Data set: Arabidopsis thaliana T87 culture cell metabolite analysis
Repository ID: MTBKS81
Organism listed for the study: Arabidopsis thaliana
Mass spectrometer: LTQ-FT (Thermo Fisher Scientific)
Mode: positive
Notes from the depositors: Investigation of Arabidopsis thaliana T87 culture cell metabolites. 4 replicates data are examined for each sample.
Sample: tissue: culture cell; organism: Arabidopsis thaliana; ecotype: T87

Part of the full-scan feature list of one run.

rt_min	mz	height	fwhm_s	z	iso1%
5.87	776.557	9.1e4	6	-	-
5.87	692.596	8.9e4	8	-	-
5.87	448.742	7.5e4	12	-	-
5.87	534.701	7.4e4	12	-	-
5.87	690.598	5.8e4	8	-	-
5.87	450.740	5.5e4	12	-	-
5.87	774.560	5.2e4	8	-	-
5.87	778.554	5.1e4	8	-	-
5.89	702.624	1.2e5	6	-	-
5.89	700.627	1.2e5	6	-	-
5.89	532.703	1.1e5	6	-	-
5.89	618.663	8.7e4	6	-	-
5.89	786.585	7.8e4	6	-	-
5.89	868.548	7.2e4	5	-	-
5.89	788.584	5.1e4	5	-	-
5.92	290.847	2.1e5	6	-	-
5.92	542.732	2.1e5	5	-	-
5.92	626.694	1.8e5	5	-	-
5.92	458.771	1.8e5	6	-	-
5.92	374.809	1.7e5	6	-	-
5.92	710.655	1.6e5	5	-	-
5.92	712.653	1.2e5	5	-	-
5.92	544.730	1.2e5	5	-	-
5.92	794.617	1.1e5	5	-	-
5.92	628.692	1.0e5	5	-	-
5.92	616.665	9.0e4	12	-	-
5.92	460.769	9.0e4	6	-	-
5.92	796.615	8.4e4	5	-	-
5.92	784.588	7.6e4	5	-	-
5.92	206.886	7.5e4	11	-	-
5.92	878.578	7.4e4	5	-	-
5.92	870.546	6.7e4	5	-	-
5.92	376.807	6.5e4	5	-	-
5.92	880.576	6.0e4	5	-	-
5.92	954.509	5.2e4	5	-	-
6.07	338.254	6.4e4	5	-	-
6.08	705.186	7.8e4	6	-	-
6.08	381.080	7.7e4	16	-	-
6.13	399.145	6.1e4	9	-	-
6.19	295.113	6.0e4	7	-	-
6.21	543.133	8.8e4	9	-	-
6.21	396.260	5.6e4	10	1	25
6.21	328.124	4.6e4	9	-	-
6.22	652.231	2.6e5	8	1	24
6.24	491.181	4.6e4	7	-	-
6.28	455.117	8.8e5	12	1	15
6.28	352.270	1.1e5	8	-	-
6.28	227.558	4.6e4	11	-	-
6.30	520.224	7.4e5	7	1	23
6.30	455.108	1.3e5	12	-	-
6.30	520.213	1.0e5	7	1	21
6.30	282.109	8.8e4	10	-	-
6.30	282.105	8.1e4	10	2	21
6.30	282.104	7.0e4	10	2	25
6.31	871.271	4.9e5	7	1	35
6.31	980.368	2.5e5	6	1	33
6.31	282.107	1.8e5	9	2	19
6.31	855.296	9.8e4	7	1	32
6.33	564.214	2.3e6	10	1	22
6.33	435.636	5.4e4	5	-	-
6.33	260.113	4.7e4	6	-	-
6.34	439.143	8.7e4	13	-	-
6.34	1068.384	6.6e4	7	-	-
6.34	797.234	6.0e4	15	1	40
6.34	457.115	5.3e4	12	-	-
6.37	417.161	5.1e4	11	-	-
6.40	832.294	5.1e4	5	-	-
6.42	490.177	3.8e5	8	1	22
6.42	490.167	5.7e4	6	-	-
6.43	381.080	1.5e5	9	-	-
6.43	723.197	1.4e5	8	1	31
6.43	434.188	9.5e4	12	1	25
6.45	702.267	5.4e4	6	-	-
6.54	249.206	6.0e4	20	-	-
6.54	294.264	5.4e4	12	1	22
6.56	427.096	7.6e4	6	-	-
6.57	695.273	8.0e4	5	-	-
6.59	445.204	2.5e5	5	1	18
6.59	293.063	9.7e4	7	-	-
6.59	547.164	7.5e4	4	-	-
6.59	402.161	5.0e4	5	-	-
6.60	533.220	1.2e5	5	1	21
6.60	635.181	7.2e4	5	-	-
6.60	614.251	5.7e4	5	-	-
6.62	1065.313	9.0e4	5	-	-
6.63	702.267	2.5e5	16	1	26
6.63	723.197	1.8e5	15	1	29
6.63	1044.384	1.6e5	5	1	47
6.63	1386.505	1.1e5	5	-	-
6.63	1407.434	6.9e4	4	1	68
6.65	272.134	1.0e5	7	-	-
6.65	543.133	8.6e4	13	1	19
6.65	705.186	5.1e4	7	-	-
6.68	684.257	6.0e4	14	1	26
6.68	525.122	4.9e4	8	-	-
6.69	360.150	4.7e5	12	-	-
6.69	360.145	9.4e4	10	-	-
6.69	382.083	7.1e4	12	1	18
6.69	487.167	6.4e4	11	-	-
6.69	326.116	5.4e4	11	-	-
6.71	381.080	5.5e5	10	1	11
6.71	649.220	1.6e5	10	1	24
6.71	707.223	1.5e5	12	-	-
6.71	388.182	1.1e5	9	-	-
6.71	381.074	9.6e4	11	-	-
6.71	325.109	6.8e4	7	-	-
6.71	458.187	6.4e4	7	-	-
6.74	343.123	6.7e4	10	-	-
6.75	325.113	3.1e5	11	-	-
6.75	685.241	7.5e4	13	1	31
6.75	708.226	5.1e4	10	-	-
6.77	365.106	9.9e4	10	-	-
6.77	342.140	7.6e4	10	-	-
6.77	361.154	6.3e4	11	-	-
6.78	522.204	1.2e5	14	-	-
6.78	504.193	5.4e4	12	-	-
6.84	392.124	2.3e5	8	-	-
6.86	391.121	1.9e6	7	1	1
6.86	391.114	3.1e5	6	1	13
6.86	429.077	1.8e5	7	-	-
6.86	819.190	9.0e4	5	-	-
6.86	1239.444	6.1e4	8	-	-
6.87	586.178	5.2e5	5	1	19
6.87	624.134	2.0e5	5	1	15
6.89	374.105	9.5e4	7	-	-
6.89	586.163	6.9e4	5	1	30
6.89	608.160	6.7e4	5	-	-
6.90	555.207	3.0e5	9	1	23
6.90	576.137	2.3e5	11	1	20
6.90	897.323	1.3e5	8	1	38
6.90	1092.380	5.2e4	4	-	-
6.90	771.194	5.0e4	6	-	-
6.92	560.163	1.0e5	11	-	-
6.92	918.253	6.1e4	9	-	-
6.96	717.261	1.2e5	8	1	24
6.96	738.190	8.5e4	8	1	26
6.98	864.320	1.2e5	8	-	-
6.98	1206.440	7.4e4	10	1	58
7.00	1026.373	7.8e4	7	1	44
7.00	1368.493	5.1e4	5	-	-
7.00	1047.302	4.8e4	5	-	-
7.01	522.204	2.8e5	8	1	18
7.01	543.133	2.4e5	8	1	19
7.01	527.159	7.2e4	7	-	-
7.06	707.223	6.2e4	12	-	-
7.06	294.264	5.3e4	13	-	-
7.12	744.083	8.7e4	5	-	-
7.15	484.118	2.5e5	5	-	-
7.15	256.081	1.4e5	4	-	-
7.15	294.264	6.1e4	18	-	-
7.16	664.117	5.0e5	6	1	20
7.16	559.123	2.2e5	4	-	-
7.16	412.610	1.3e5	5	-	-
7.16	348.070	1.3e5	4	-	-
7.16	875.168	9.2e4	4	-	-
7.16	332.134	6.4e4	4	-	-
7.16	249.206	5.8e4	28	-	-
7.18	613.160	6.9e5	5	1	22
7.18	824.211	2.3e5	4	-	-
7.18	307.083	1.7e5	5	-	-
7.19	306.580	6.3e4	4	2	63
7.24	460.203	6.8e4	7	-	-
7.25	519.143	9.5e4	6	-	-
7.27	366.285	7.4e4	10	-	-
7.28	650.208	2.7e5	13	-	-
7.31	308.091	8.5e5	6	1	11
7.31	308.087	1.8e5	7	-	-
7.31	615.176	1.2e5	11	-	-
7.33	651.212	7.2e4	12	-	-
7.36	308.091	8.5e5	7	1	11
7.42	360.151	5.8e4	6	-	-
7.60	381.080	7.8e4	53	1	16
7.63	249.206	5.6e4	74	-	-
7.65	360.150	1.0e5	56	-	-
7.68	294.264	6.9e4	26	1	22
8.00	294.264	8.4e4	89	-	-
9.28	807.063	6.4e4	32	-	-
9.34	210.060	1.4e5	17	-	-
9.42	230.990	8.9e4	22	-	-
9.54	596.063	5.9e4	22	-	-
9.59	407.044	1.3e5	53	-	-
9.65	402.088	1.0e5	52	-	-
9.65	210.062	7.3e4	5	-	-
9.69	423.018	1.3e5	60	-	-
9.72	210.060	1.8e5	33	-	-
9.75	210.061	1.3e5	4	-	-
9.86	500.049	6.2e4	53	-	-
9.92	210.060	1.6e5	26	1	9
10.06	210.061	4.7e4	7	-	-
10.23	348.070	5.6e4	3	-	-
10.24	308.091	7.6e5	4	1	11
10.24	664.117	3.3e5	5	1	20
10.24	500.119	1.6e5	5	-	-
10.24	308.087	1.5e5	4	-	-
10.24	330.118	1.2e5	5	-	-
10.24	615.176	1.0e5	4	-	-
10.27	308.092	6.4e5	5	1	13
10.32	404.035	4.8e4	37	-	-
10.36	402.088	8.5e4	35	-	-
10.38	230.990	8.2e4	31	-	-
